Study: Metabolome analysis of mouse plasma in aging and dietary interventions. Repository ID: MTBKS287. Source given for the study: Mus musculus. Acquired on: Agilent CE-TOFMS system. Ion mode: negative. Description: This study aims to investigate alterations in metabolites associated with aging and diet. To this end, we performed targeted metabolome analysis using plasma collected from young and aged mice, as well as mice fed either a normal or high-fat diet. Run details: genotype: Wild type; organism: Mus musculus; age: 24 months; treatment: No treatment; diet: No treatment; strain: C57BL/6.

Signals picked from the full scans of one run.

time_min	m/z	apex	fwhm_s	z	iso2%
11.11	94.990	1.5e3	18	-	-
11.12	58.625	4.2e3	5	-	-
11.12	118.731	1.9e3	7	-	-
11.13	62.119	1.4e3	4	-	-
11.14	58.687	4.1e3	4	-	-
11.14	682.023	2.1e3	50	-	-
11.14	61.382	2.1e3	8	-	-
11.14	118.965	1.9e3	7	-	-
11.14	61.500	1.8e3	13	-	-
11.15	120.174	8.7e3	7	-	-
11.15	118.464	2.1e3	8	-	-
11.17	60.094	1.0e4	7	-	-
11.17	60.167	7.4e3	13	-	-
11.19	75.980	1.9e3	42	-	-
11.20	118.794	1.8e3	5	-	-
11.22	144.991	1.4e3	9	-	-
11.23	119.950	7.4e3	5	-	-
11.24	60.207	6.5e3	9	-	-
11.25	61.236	2.3e3	5	-	-
11.25	137.044	1.8e3	42	-	-
11.26	60.936	2.6e3	6	-	-
11.26	124.035	1.6e3	6	-	-
11.26	61.747	1.6e3	5	-	-
11.26	89.024	1.5e3	32	-	-
11.27	120.174	8.4e3	8	-	-
11.27	60.365	5.3e3	7	-	-
11.27	77.994	2.9e3	103	-	-
11.27	134.044	2.3e3	25	-	-
11.27	123.994	2.1e3	6	-	-
11.27	103.006	2.1e3	153	-	-
11.27	696.036	1.4e3	9	-	-
11.29	59.842	9.8e3	8	-	-
11.29	58.785	4.4e3	5	-	-
11.29	120.793	3.1e3	4	-	-
11.29	144.996	1.5e3	18	-	-
11.29	194.984	1.5e3	7	-	-
11.31	61.145	2.6e3	5	-	-
11.31	61.409	2.0e3	6	-	-
11.33	61.164	2.6e3	6	-	-
11.34	118.528	2.1e3	7	-	-
11.34	106.022	1.7e3	19	-	-
11.35	73.029	1.5e3	3	-	-
11.36	60.121	9.0e3	11	-	-
11.36	118.010	1.8e3	5	-	-
11.36	62.067	1.4e3	8	-	-
11.37	119.804	9.4e3	7	-	-
11.37	58.523	2.8e3	6	-	-
11.37	60.845	2.8e3	3	-	-
11.37	118.212	2.3e3	5	-	-
11.37	118.111	2.1e3	7	-	-
11.37	121.875	1.7e3	5	-	-
11.39	60.583	3.8e3	7	-	-
11.40	59.743	1.2e4	6	-	-
11.41	142.975	2.6e3	9	-	-
11.42	142.972	2.6e3	7	-	-
11.43	120.269	5.9e3	7	-	-
11.43	121.696	1.7e3	6	-	-
11.43	121.741	1.6e3	5	-	-
11.43	62.965	1.5e3	5	-	-
11.45	59.914	8.5e3	5	-	-
11.45	59.950	7.8e3	7	-	-
11.45	60.610	3.7e3	6	-	-
11.45	92.549	1.5e3	6	-	-
11.45	121.869	1.5e3	4	-	-
11.47	60.167	7.1e3	5	-	-
11.47	60.964	2.7e3	9	-	-
11.47	137.048	1.7e3	13	-	-
11.49	60.302	5.7e3	4	-	-
11.49	61.113	2.9e3	7	-	-
11.49	118.174	2.2e3	5	-	-
11.50	60.356	5.2e3	5	-	-
11.50	61.090	3.5e3	29	-	-
11.50	194.984	1.5e3	12	-	-
11.51	60.841	3.0e3	8	-	-
11.51	120.818	3.0e3	13	-	-
11.51	61.291	2.3e3	7	-	-
11.51	121.426	2.2e3	6	-	-
11.51	118.667	2.0e3	7	-	-
11.51	121.664	1.7e3	7	-	-
11.52	61.218	2.6e3	10	-	-
11.52	118.648	1.9e3	7	-	-
11.53	60.207	6.5e3	7	-	-
11.53	120.359	5.0e3	8	-	-
11.53	121.908	1.5e3	14	-	-
11.53	155.005	1.5e3	19	-	-
11.54	60.637	3.8e3	9	-	-
11.54	682.021	1.7e3	5	-	-
11.55	121.561	1.7e3	7	-	-
11.56	60.167	7.6e3	7	-	-
11.56	60.909	2.7e3	5	-	-
11.56	58.488	2.2e3	6	-	-
11.57	60.737	3.3e3	7	-	-
11.57	61.282	2.2e3	5	-	-
11.59	59.892	9.0e3	9	-	-
11.59	118.965	1.9e3	9	-	-
11.60	92.148	8.3e3	5	-	-
11.60	60.628	3.7e3	6	-	-
11.60	60.746	3.2e3	7	-	-
11.60	121.176	2.7e3	3	-	-
11.60	92.404	2.2e3	9	-	-
11.60	123.994	2.1e3	6	-	-
11.60	152.060	1.5e3	787	-	-
11.61	92.191	4.0e3	11	-	-
11.61	61.628	1.7e3	5	-	-
11.62	58.942	4.8e3	7	-	-
11.64	60.284	5.8e3	5	-	-
11.64	61.337	2.1e3	7	-	-
11.64	77.023	1.4e3	15	-	-
11.66	92.163	4.1e3	5	-	-
11.68	118.509	1.9e3	7	-	-
11.68	118.591	1.9e3	7	-	-
11.69	58.625	3.9e3	7	-	-
11.69	61.382	2.1e3	5	-	-
11.69	121.882	1.4e3	5	-	-
11.70	61.145	2.8e3	5	-	-
11.70	92.337	2.7e3	5	-	-
11.71	119.893	8.2e3	5	-	-
11.71	61.674	1.8e3	5	-	-
11.71	106.022	1.6e3	25	-	-
11.72	120.243	6.2e3	7	-	-
11.72	60.964	2.5e3	6	-	-
11.72	121.574	1.8e3	8	-	-
11.72	106.018	1.6e3	7	-	-
11.73	92.527	1.5e3	5	-	-
11.73	61.848	1.4e3	4	-	-
11.74	60.442	4.7e3	7	-	-
11.74	121.195	2.5e3	7	-	-
11.74	118.617	1.9e3	8	-	-
11.74	121.612	1.7e3	5	-	-
11.75	60.619	3.7e3	9	-	-
11.76	118.883	1.8e3	6	-	-
11.78	60.873	2.9e3	5	-	-
11.78	137.044	1.6e3	31	-	-
11.79	96.974	1.7e3	13	-	-
11.80	58.652	4.0e3	5	-	-
11.81	121.177	2.7e3	3	-	-
11.81	62.028	2.7e3	5	-	-
11.82	92.147	7.8e3	7	-	-
11.82	58.750	4.4e3	7	-	-
11.82	60.723	3.3e3	6	-	-
11.82	194.984	1.8e3	11	-	-
11.83	118.073	2.1e3	5	-	-
11.83	194.989	1.5e3	13	-	-
11.84	92.214	3.5e3	9	-	-
11.84	134.044	2.4e3	23	-	-
11.84	73.030	1.4e3	17	-	-
11.85	120.358	5.2e3	10	-	-
11.85	89.023	1.5e3	45	-	-
11.86	58.973	4.4e3	5	-	-
11.88	91.038	2.2e3	9	-	-
11.88	123.990	2.1e3	5	-	-
11.88	118.680	1.9e3	7	-	-
11.88	118.009	1.9e3	10	-	-
11.89	58.839	4.3e3	7	-	-
11.89	118.111	2.2e3	7	-	-
11.90	60.185	7.4e3	27	-	-
11.90	61.939	1.5e3	5	-	-
11.91	118.477	2.0e3	6	-	-
11.92	121.638	1.7e3	14	-	-
11.93	120.946	2.7e3	7	-	-
11.94	118.237	2.1e3	5	-	-
11.95	92.163	4.0e3	5	-	-
11.95	92.309	2.5e3	6	-	-
11.95	92.471	1.8e3	10	-	-
11.95	121.548	1.7e3	7	-	-
11.95	61.701	1.7e3	7	-	-
11.95	144.991	1.4e3	16	-	-
11.96	60.121	9.2e3	7	-	-
11.96	58.763	4.3e3	4	-	-
11.96	121.478	1.9e3	6	-	-
11.98	61.574	2.0e3	4	-	-
11.99	60.167	7.4e3	30	-	-
11.99	123.986	1.9e3	6	-	-
12.00	61.468	2.2e3	5	-	-
12.01	61.656	1.8e3	5	-	-
12.02	60.149	8.0e3	7	-	-
12.02	682.021	3.8e3	13	-	-
12.02	61.436	2.3e3	7	-	-
12.03	120.409	4.8e3	6	-	-
12.03	60.787	3.3e3	4	-	-
12.03	683.011	1.6e3	57	-	-
12.04	61.140	3.5e3	5	-	-
12.04	61.300	3.0e3	6	-	-
12.05	60.094	1.0e4	7	-	-
12.06	120.563	4.1e3	7	-	-
12.06	120.908	2.7e3	5	-	-
12.06	61.318	2.7e3	6	-	-
12.06	118.477	2.0e3	5	-	-
12.06	61.958	1.5e3	5	-	-
12.09	61.464	2.3e3	5	-	-
12.09	61.857	1.6e3	6	-	-
12.10	120.269	5.8e3	6	-	-
12.10	60.709	3.4e3	5	-	-
12.10	118.041	2.0e3	5	-	-
12.10	61.546	1.9e3	8	-	-
12.10	118.806	1.8e3	3	-	-
12.10	124.035	1.5e3	8	-	-
12.11	121.176	2.6e3	5	-	-
12.11	121.388	2.1e3	5	-	-
12.13	92.147	7.7e3	6	-	-
